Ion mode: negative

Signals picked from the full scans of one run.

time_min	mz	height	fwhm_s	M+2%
8.65	118.051	8.1e5	15	-
8.67	353.054	2.7e6	39	-
8.67	313.024	1.2e6	6	-
8.67	135.073	7.5e5	10	-
8.72	327.058	1.0e6	15	-
8.75	130.051	2.2e6	13	-
8.77	89.025	1.8e6	9	-
8.77	117.019	1.4e6	13	-
8.77	75.009	1.3e6	15	-
8.77	171.007	9.7e5	13	-
8.77	318.097	9.5e5	10	-
8.80	101.025	1.3e6	68	-
8.82	165.041	1.5e7	7	-
8.82	195.051	4.0e6	12	2
8.85	309.064	8.5e6	12	6
8.85	308.068	2.1e6	11	-
8.85	89.025	1.8e6	68	-
8.85	71.014	8.8e5	7	-
8.87	339.075	2.7e6	11	-
8.87	166.044	7.6e5	16	-
8.92	145.014	9.3e7	10	-
8.92	365.054	1.2e6	15	-
8.92	383.065	1.1e6	14	-
8.94	307.048	2.7e6	3	-
8.94	313.024	1.2e6	3	-
8.94	352.070	7.3e5	32	-
8.99	401.058	1.0e6	25	4
9.02	145.062	1.3e7	4	-
9.02	226.997	7.1e6	21	33
9.02	99.009	2.2e6	21	-
9.02	142.999	1.5e6	12	-
9.02	383.048	1.1e6	20	-
9.04	408.060	1.7e6	21	3
9.07	319.049	2.9e6	6	8
9.09	145.062	3.0e7	9	1
9.09	127.051	2.2e6	12	-
9.09	662.105	8.7e5	10	-
9.11	333.047	6.1e6	14	-
9.11	375.038	5.3e6	8	4
9.12	129.019	8.9e6	38	-
9.12	393.049	2.8e6	10	4
9.12	71.014	1.2e6	6	-
9.12	392.053	9.1e5	6	-
9.14	365.037	7.1e5	16	-
9.14	391.033	4.5e6	20	-
9.14	105.019	1.5e6	59	-
9.14	86.000	8.0e5	6	-
9.14	119.035	7.2e5	12	-
9.17	175.019	2.7e7	4	-
9.17	374.043	1.7e6	42	-
9.17	390.037	1.1e6	19	-
9.17	218.031	7.7e5	29	-
9.21	176.028	1.8e8	7	-
9.21	174.018	6.0e6	31	-
9.21	351.073	2.8e6	6	-
9.21	175.043	2.7e6	9	-
9.21	175.001	1.9e6	7	-
9.24	175.087	1.3e7	12	-
9.26	359.044	3.5e7	31	-
9.26	175.017	2.5e7	12	-
9.26	178.033	2.9e6	26	-
9.26	85.030	1.9e6	47	-
9.26	86.000	1.8e6	9	-
9.29	253.003	1.6e6	20	-
9.29	131.046	1.4e6	15	-
9.31	375.004	2.1e6	22	-
9.31	112.988	1.2e6	28	-
9.34	175.025	3.1e9	26	-
9.34	115.004	5.8e7	26	1
9.34	86.001	2.3e6	15	-
9.34	351.080	1.0e6	17	-
9.36	87.009	1.6e7	28	-
9.36	176.023	8.9e6	12	-
9.36	113.024	4.1e6	26	-
9.38	351.058	1.3e8	23	3
9.38	177.029	3.8e7	26	-
9.38	175.085	1.4e7	6	-
9.38	131.035	1.1e6	29	-
9.38	83.014	9.2e5	22	-
9.41	127.004	6.8e6	23	-
9.41	174.999	3.4e6	9	-
9.41	175.050	2.8e6	23	-
9.41	373.030	1.1e6	4	-
9.43	186.005	1.8e7	19	-
9.43	362.038	8.9e6	16	-
9.43	373.040	5.9e6	27	-
9.43	114.020	4.4e6	19	-
9.43	393.014	1.2e6	19	-
9.43	535.075	7.1e5	22	-
9.46	175.003	3.5e6	7	-
9.48	71.014	2.2e6	6	-
9.48	175.091	1.9e6	9	-
9.48	363.041	1.4e6	18	-
9.51	358.047	7.9e6	31	-
9.51	349.060	2.9e6	13	-
9.51	361.048	1.2e6	29	-
9.51	154.999	1.0e6	13	-
9.53	347.044	9.6e5	15	-
9.55	395.065	2.3e6	50	-
9.55	99.009	2.1e6	34	-
9.55	351.073	1.6e6	4	-
9.55	83.014	9.1e5	29	-
9.58	175.087	5.1e6	10	-
9.58	175.041	9.7e5	6	-
9.60	146.046	2.2e7	4	-
9.60	386.067	1.5e6	59	-
9.62	393.049	2.6e6	51	-
9.63	175.002	8.3e5	7	-
9.65	534.123	4.0e6	11	5
9.65	385.063	1.2e7	59	-
9.65	893.228	1.0e6	10	-
9.65	104.035	7.6e5	13	-
9.65	214.049	7.6e5	13	-
9.68	96.970	4.7e6	7	-
9.68	111.009	2.3e6	54	-
9.68	358.092	9.2e5	14	-
9.68	161.009	8.1e5	97	-
9.73	146.046	1.1e8	13	1
9.73	367.053	2.4e7	38	-
9.73	128.035	1.2e7	13	-
9.73	375.038	4.0e6	38	-
9.73	102.056	1.6e6	13	-
9.73	152.060	9.8e5	13	-
9.75	182.059	5.1e6	18	-
9.75	244.059	4.6e6	15	2
9.75	329.113	1.5e6	10	1
9.75	168.044	1.1e6	15	-
9.75	174.961	1.0e6	4	-
9.75	119.035	7.0e5	59	-
9.82	176.028	2.7e7	6	-
9.82	96.970	5.6e6	12	-
9.82	175.018	2.8e6	10	-
9.82	101.025	2.5e6	54	-
9.82	319.049	1.3e6	15	-
9.82	174.962	1.2e6	6	-
9.82	369.057	8.1e5	37	-
9.85	174.041	1.4e7	13	1
9.85	130.051	8.2e5	12	-
9.90	137.041	9.9e5	13	-
9.92	132.030	6.7e6	12	-
9.95	87.009	3.8e6	6	-
9.95	164.057	1.2e6	9	-
9.97	96.970	3.1e6	7	-
9.97	277.057	1.2e6	17	-
10.02	171.007	3.0e6	10	-
10.02	96.970	1.5e6	4	-
10.02	347.039	7.3e5	12	-
10.04	75.009	1.9e6	12	-
10.09	87.009	4.1e6	7	-
10.12	426.023	2.6e6	15	3
10.12	101.025	2.4e6	18	-
10.16	377.054	8.0e5	28	-
10.17	85.030	1.4e6	9	-
10.19	218.031	1.2e6	44	-
10.22	83.014	7.4e5	7	-
10.22	71.014	7.2e5	9	-
10.24	99.009	3.2e6	13	-
10.24	302.534	9.2e5	15	-
10.29	606.076	9.2e6	13	6
10.29	117.019	5.7e6	16	-
10.29	361.018	8.5e5	11	4
10.32	71.014	9.5e5	6	-
10.34	94.981	3.2e6	24	-
10.34	89.025	1.8e6	21	-
10.34	83.014	1.2e6	7	-
10.37	191.020	6.1e7	27	1
10.37	147.030	4.2e7	22	1
10.37	129.019	3.2e7	22	1
10.37	209.031	2.5e7	24	2
10.37	409.044	1.6e7	18	3
10.37	427.054	1.3e7	19	4
10.37	87.009	1.1e7	13	-
10.37	383.048	7.0e6	17	-
10.37	111.009	6.1e6	27	-
10.37	391.033	5.5e6	21	3
10.37	99.009	4.2e6	18	-
10.37	101.025	4.0e6	43	-
10.37	408.048	3.9e6	18	-
10.37	165.041	3.8e6	28	-
10.37	426.058	3.3e6	19	-
10.37	85.030	2.5e6	13	3
10.37	390.037	1.4e6	21	-
10.37	443.014	7.0e5	16	-
10.39	401.058	1.2e7	18	4
10.39	419.069	1.0e7	15	-
10.39	145.014	1.9e6	18	-
10.39	75.009	1.0e6	7	-
10.41	441.070	1.0e6	51	-
10.51	407.028	1.3e6	22	-
10.53	425.039	2.0e6	21	-
10.56	207.015	4.7e6	17	-
10.56	163.025	3.9e6	11	2
10.56	75.009	2.6e6	17	-
10.56	145.014	2.0e6	6	-
10.59	87.009	4.7e6	12	-
10.66	94.981	3.1e6	27	-
10.71	185.010	1.4e6	33	-
10.76	161.046	7.2e5	17	-
10.79	179.056	1.5e7	17	1
10.79	395.028	1.6e6	14	3
10.79	351.038	1.6e6	11	9
10.79	377.018	1.6e6	14	3
10.79	333.028	1.1e6	9	3
10.81	361.023	1.8e6	14	3
10.81	363.002	1.5e6	12	-
10.81	317.033	1.3e6	12	2
10.81	87.009	1.4e6	8	-
10.84	133.014	4.6e7	14	1
10.84	105.019	8.0e6	12	1
10.84	177.004	2.1e6	17	-
10.86	115.004	3.8e6	15	1
10.86	319.012	3.0e6	11	-
10.86	94.981	2.4e6	12	-
10.86	275.022	1.3e6	10	-
10.89	96.970	1.6e6	23	-
10.89	117.019	9.8e5	11	-
10.92	128.036	7.5e5	52	-
10.94	380.065	1.8e6	22	3
10.96	349.023	2.4e6	11	2
10.97	393.013	5.2e6	8	2
10.97	136.033	1.3e6	6	-
10.97	392.016	1.3e6	8	-
10.97	425.039	1.2e6	8	4
10.99	99.009	9.2e5	6	-
11.04	527.958	4.2e6	15	14
11.04	505.989	1.8e7	16	-
11.07	263.476	3.1e6	15	-
11.09	506.992	2.0e6	16	-
11.09	426.021	1.3e6	15	-
11.12	423.023	1.4e8	31	-
11.12	422.027	3.4e7	31	-
11.12	735.983	1.8e6	15	26
11.13	647.008	1.7e6	12	-
11.14	135.030	3.4e8	9	1
11.14	89.025	1.8e6	34	-
11.16	207.015	9.7e7	19	2
11.16	415.038	5.8e6	18	-
11.16	75.009	2.7e6	21	-
11.16	117.019	1.8e6	46	-
11.16	88.988	1.2e6	22	-
11.19	425.027	5.0e6	29	-
11.19	565.050	4.7e6	13	5
11.19	135.035	2.6e6	13	-
11.19	438.983	2.1e6	12	-
11.19	134.989	1.9e6	18	-
11.19	423.053	1.1e6	27	-
11.19	332.063	9.4e5	15	-
11.19	423.047	7.3e5	7	-
11.21	456.994	2.9e6	21	-
11.21	135.072	1.5e6	18	-
11.21	534.970	9.4e5	15	-
11.24	134.986	8.9e5	10	-
11.26	175.025	4.3e6	7	-
11.26	416.041	8.0e5	18	-
11.29	379.033	4.4e6	22	4
11.29	363.038	2.3e6	21	-
11.29	378.037	1.1e6	22	-
11.31	437.019	1.8e6	43	-
11.31	135.036	1.5e6	15	-
11.36	94.981	2.4e6	25	-
11.38	407.028	1.4e6	47	-
11.41	132.030	1.6e6	12	-
11.41	175.036	1.4e6	12	-
11.41	99.009	6.9e5	6	-
11.44	135.025	1.2e6	9	-
11.49	99.009	8.7e5	4	-
11.51	175.025	3.9e6	12	-
11.51	135.036	8.3e5	6	-
11.53	303.084	9.0e5	13	-
11.54	94.981	2.2e6	7	-
11.54	118.999	1.1e6	6	-
11.56	135.036	7.8e5	18	-
11.61	136.033	4.5e6	8	-
11.64	118.999	2.1e6	9	-
11.64	335.007	1.2e6	12	-
11.64	99.009	8.4e5	9	-
11.66	94.981	2.6e6	24	-
11.66	75.009	1.0e6	11	-
11.69	111.009	8.0e5	6	-
11.71	338.067	1.8e6	16	4
11.71	89.025	1.0e6	6	-
11.74	118.999	1.2e6	9	-
11.76	165.041	2.1e6	6	-
11.76	99.009	8.1e5	8	-
11.84	425.039	2.3e6	9	3
11.86	88.988	7.0e6	5	-
11.86	101.025	1.0e6	11	-
11.86	99.009	7.9e5	6	-
11.89	209.031	3.9e6	18	2
11.92	313.005	7.5e5	21	4
11.94	304.996	9.7e5	16	3
11.94	88.988	2.7e7	6	-
11.94	611.149	1.1e7	14	10
11.94	305.069	2.9e6	14	-
11.94	617.156	9.6e5	14	-
11.99	349.042	1.3e6	17	-
11.99	307.012	6.9e5	14	-
12.02	88.988	3.2e7	8	1
12.02	298.917	1.5e6	9	-
12.02	148.955	1.2e6	12	-
12.04	220.940	6.1e6	11	3
12.04	210.973	1.1e6	14	-
12.04	288.950	7.1e5	13	-
12.07	175.025	6.7e6	32	-
12.07	117.019	8.8e5	71	-
12.07	147.030	8.1e5	279	-
12.09	88.988	2.6e7	6	-
12.09	101.025	9.4e5	110	-
12.09	99.009	8.4e5	26	-
12.17	96.960	9.4e5	6	-
12.19	251.962	8.3e5	17	-
12.20	482.962	6.9e6	16	3
12.20	409.044	3.2e6	15	4
12.20	272.042	2.5e6	15	-
12.20	391.033	1.7e6	20	3
12.20	504.930	1.5e6	16	13
12.20	408.048	7.5e5	15	-
12.25	88.988	7.1e6	8	-
12.35	338.990	9.0e5	22	3
12.37	94.981	2.5e6	18	-
12.37	111.009	2.2e6	37	-
12.37	173.010	1.6e6	15	-
12.40	191.020	3.1e7	20	1
12.45	251.470	7.2e5	17	-
12.47	481.978	2.4e6	17	3
12.55	175.025	6.2e6	6	-
12.63	381.049	1.0e6	15	-
12.63	175.025	7.3e6	8	-
12.68	173.010	3.9e6	8	-
12.71	390.069	1.0e6	17	-
12.73	94.981	2.3e6	22	-
12.79	173.010	5.3e6	6	1
12.81	129.020	4.8e6	22	1
12.81	85.030	7.9e5	20	-
12.86	173.010	4.6e6	6	-
12.86	89.025	7.7e5	14	-
12.97	175.025	3.6e6	11	-
13.10	524.984	8.0e5	16	-
13.15	116.983	3.2e6	22	-
13.25	175.025	3.5e6	20	-
13.25	94.981	2.2e6	8	-
13.25	361.042	1.6e6	14	2
13.25	89.025	7.9e5	56	-
13.25	99.009	7.1e5	23	-
13.27	349.042	8.9e5	19	3
13.38	189.005	6.1e6	17	-
13.48	175.025	3.4e6	23	-
13.51	94.981	2.1e6	11	-
13.51	173.010	1.0e6	23	-
13.79	127.004	2.6e6	17	1
13.79	173.010	1.2e6	9	-
13.79	117.020	7.5e5	312	-
13.79	145.015	7.2e5	9	-
13.92	320.063	1.5e7	14	2
13.92	89.025	8.0e5	6	-
13.95	302.052	5.7e6	14	-
13.95	342.045	8.7e5	17	-
13.95	240.052	7.5e5	14	-
14.05	99.009	7.1e5	42	-
14.13	173.105	3.2e6	23	-
14.15	183.113	1.1e6	25	-
14.15	89.025	7.4e5	51	-
14.23	175.025	2.9e6	31	-
14.43	173.010	2.2e6	28	-
14.53	347.027	1.2e6	18	3
14.90	94.981	2.1e6	8	-
14.90	194.906	8.7e5	36	-
15.03	175.025	1.7e6	137	-
15.08	94.981	2.0e6	5	-
15.16	94.981	2.1e6	9	-
15.21	172.958	7.5e5	25	-
15.24	89.025	7.3e5	76	-
15.37	94.981	2.0e6	23	-
15.68	94.981	2.0e6	5	-
15.75	172.958	9.5e5	19	-
15.81	94.981	2.0e6	8	-
15.91	94.981	2.0e6	12	-
15.94	172.958	8.4e5	14	-
16.12	94.981	1.9e6	8	-
16.30	94.981	2.0e6	12	-
16.40	172.958	8.0e5	59	-
16.79	94.981	1.9e6	9	-
16.97	94.981	1.9e6	6	-
17.05	94.981	1.9e6	8	-
17.18	94.981	1.9e6	5	-
17.28	94.981	1.8e6	6	-
17.44	94.981	1.8e6	6	-
17.57	94.981	1.8e6	9	-
17.57	175.025	8.2e5	39	-
17.72	94.981	1.8e6	17	-
17.98	89.025	7.0e5	23	-
18.21	100.986	3.7e6	5	-
18.29	94.981	2.2e6	55	-
18.34	144.976	1.6e6	9	-
18.36	135.030	8.5e5	38	-
18.46	145.984	3.5e6	36	-
18.46	144.976	2.5e6	7	-
18.46	164.978	9.0e5	36	-
18.46	269.959	7.6e5	28	-
18.48	228.932	8.0e7	32	1
